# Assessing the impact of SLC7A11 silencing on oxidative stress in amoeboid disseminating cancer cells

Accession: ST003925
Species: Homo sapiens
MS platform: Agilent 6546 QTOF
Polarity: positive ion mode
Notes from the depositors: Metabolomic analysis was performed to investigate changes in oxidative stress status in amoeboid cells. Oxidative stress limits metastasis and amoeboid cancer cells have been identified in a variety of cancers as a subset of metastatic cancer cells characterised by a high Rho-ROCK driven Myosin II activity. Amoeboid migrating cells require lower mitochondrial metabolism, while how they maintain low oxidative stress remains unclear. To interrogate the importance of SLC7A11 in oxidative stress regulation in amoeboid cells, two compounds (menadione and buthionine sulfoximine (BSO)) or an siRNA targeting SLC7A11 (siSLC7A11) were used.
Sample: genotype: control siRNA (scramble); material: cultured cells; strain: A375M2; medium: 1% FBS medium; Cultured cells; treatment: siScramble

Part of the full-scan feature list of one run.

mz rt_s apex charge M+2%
810.731 224 3.0e3 - -
402.858 224 3.0e3 - -
788.745 224 2.6e3 - -
356.892 225 5.8e3 - -
334.863 225 3.5e3 - -
664.727 225 3.4e3 - -
156.919 225 3.3e3 - -
940.744 225 3.1e3 - -
516.808 225 3.1e3 - -
967.063 225 3.0e3 - -
956.711 225 3.0e3 - -
429.830 225 2.7e3 - -
420.838 226 3.5e3 - -
430.850 226 3.3e3 - -
288.909 226 3.1e3 - -
236.886 226 3.0e3 - -
524.809 226 2.7e3 - -
200.900 227 5.6e3 - -
590.803 228 6.6e3 - -
314.842 228 3.6e3 - -
432.820 228 3.2e3 - -
574.839 228 3.0e3 - -
177.903 228 2.6e3 - -
824.702 229 5.1e3 - -
358.885 229 3.0e3 - -
304.874 229 3.0e3 - -
110.940 229 2.8e3 - -
271.916 230 6.7e3 - -
198.962 230 6.0e3 - -
392.884 230 4.2e3 - -
306.890 230 3.7e3 - -
241.964 230 3.0e3 - -
808.759 231 3.6e3 - -
409.856 231 3.2e3 - -
302.903 231 2.8e3 - -
416.842 231 2.7e3 - -
692.717 231 2.7e3 - -
197.923 232 7.1e3 - -
802.731 232 5.8e3 - -
510.827 232 5.8e3 - -
552.856 232 5.7e3 - -
594.833 232 3.6e3 - -
742.810 232 3.3e3 - -
508.820 232 3.3e3 - -
638.798 232 3.0e3 - -
472.785 232 2.8e3 - -
162.919 232 2.7e3 - -
764.784 233 5.8e3 - -
418.866 233 5.5e3 - -
594.840 233 4.6e3 - -
572.855 233 4.4e3 - -
868.677 233 4.4e3 - -
509.815 233 3.1e3 - -
642.738 234 7.1e3 - -
224.906 234 5.2e3 - -
466.780 234 3.5e3 - -
590.819 234 3.0e3 - -
616.829 234 3.0e3 - -
748.819 234 2.8e3 - -
840.667 234 2.8e3 - -
220.944 235 3.6e3 - -
574.833 235 3.5e3 - -
405.846 235 3.3e3 - -
978.695 235 3.2e3 - -
804.713 235 2.9e3 - -
884.643 235 2.7e3 - -
830.730 236 3.6e3 - -
943.973 236 3.5e3 - -
852.709 236 3.5e3 - -
616.813 236 3.1e3 - -
890.666 236 2.7e3 - -
856.646 236 2.6e3 - -
594.821 236 2.6e3 - -
313.884 237 4.9e3 - -
654.775 237 4.8e3 - -
830.723 237 3.6e3 - -
1022.655 237 2.6e3 - -
396.829 238 3.9e3 - -
802.745 238 3.9e3 - -
213.899 238 2.9e3 - -
302.902 238 2.7e3 - -
198.918 239 6.2e3 - -
413.849 239 4.9e3 - -
572.857 239 4.6e3 - -
840.679 239 4.2e3 - -
216.951 239 3.7e3 - -
676.751 239 3.4e3 - -
325.863 239 3.1e3 - -
444.800 240 7.3e3 - -
180.939 240 4.1e3 - -
846.689 240 3.7e3 - -
430.830 240 3.2e3 - -
326.869 241 4.2e3 - -
218.949 241 3.2e3 - -
862.658 241 2.9e3 - -
427.827 241 2.7e3 - -
420.842 242 3.2e3 - -
502.818 242 2.9e3 - -
333.855 242 2.9e3 - -
314.878 243 5.9e3 - -
401.865 243 2.9e3 - -
846.700 244 4.6e3 - -
1000.676 244 2.8e3 - -
398.886 245 3.5e3 - -
596.819 245 2.7e3 - -
648.752 246 7.2e3 - -
943.995 246 4.5e3 - -
316.853 246 3.8e3 - -
454.869 246 2.7e3 - -
466.774 247 3.7e3 - -
846.711 247 3.2e3 - -
852.714 247 3.0e3 - -
388.843 247 2.7e3 - -
436.821 248 3.6e3 - -
628.752 248 2.7e3 - -
574.824 248 2.7e3 - -
394.873 249 5.3e3 - -
654.757 249 4.1e3 - -
516.808 249 3.6e3 - -
612.774 249 3.3e3 - -
868.683 249 3.3e3 - -
967.066 249 3.2e3 - -
852.703 249 2.7e3 - -
228.923 250 5.7e3 - -
818.701 250 4.3e3 - -
275.886 250 3.5e3 - -
960.955 250 3.0e3 - -
808.764 250 2.7e3 - -
420.858 251 4.3e3 - -
604.810 251 3.0e3 - -
884.653 251 2.9e3 - -
658.710 251 2.7e3 - -
764.790 252 5.0e3 - -
288.909 252 3.8e3 - -
352.873 252 3.4e3 - -
198.912 252 3.4e3 - -
545.945 252 3.3e3 - -
654.768 253 5.7e3 - -
786.765 253 4.8e3 - -
391.884 253 4.5e3 - -
824.720 253 4.4e3 - -
440.848 253 3.7e3 - -
216.897 254 4.4e3 - -
286.914 254 2.6e3 - -
642.751 255 3.6e3 - -
401.865 255 3.6e3 - -
862.666 255 2.9e3 - -
676.740 255 2.7e3 - -
509.816 255 2.6e3 - -
545.949 256 4.6e3 - -
478.814 256 3.2e3 - -
967.064 256 3.0e3 - -
529.981 256 2.9e3 - -
962.727 256 2.8e3 - -
1038.632 256 2.6e3 - -
304.875 257 3.0e3 - -
780.753 258 6.7e3 - -
508.000 258 4.8e3 - -
808.746 258 4.2e3 - -
594.825 258 3.3e3 - -
692.716 258 2.6e3 - -
802.741 259 5.3e3 - -
862.662 259 3.3e3 - -
978.698 259 3.1e3 - -
466.785 259 2.8e3 - -
332.857 260 4.3e3 - -
567.930 260 2.6e3 - -
236.910 261 6.0e3 - -
450.822 261 4.7e3 - -
978.693 261 4.3e3 - -
676.751 261 4.0e3 - -
396.829 261 3.9e3 - -
405.845 261 3.4e3 - -
226.897 262 6.2e3 - -
244.945 262 4.6e3 - -
430.831 262 3.6e3 - -
634.766 262 2.8e3 - -
524.814 263 3.2e3 - -
332.831 264 4.1e3 - -
940.738 264 2.7e3 - -
1016.643 264 2.6e3 - -
216.921 265 4.8e3 - -
664.731 265 3.4e3 - -
786.753 265 3.3e3 - -
396.836 265 2.9e3 - -
216.913 266 3.5e3 - -
122.054 266 3.2e3 - -
1022.658 266 2.8e3 - -
540.775 266 2.7e3 - -
748.827 267 2.9e3 - -
574.831 268 3.3e3 - -
856.655 268 2.9e3 - -
146.972 268 2.7e3 - -
275.887 269 3.8e3 - -
874.688 269 2.6e3 - -
786.777 270 4.3e3 - -
618.802 270 3.1e3 - -
956.716 270 3.1e3 - -
388.839 270 2.6e3 - -
413.852 271 3.8e3 - -
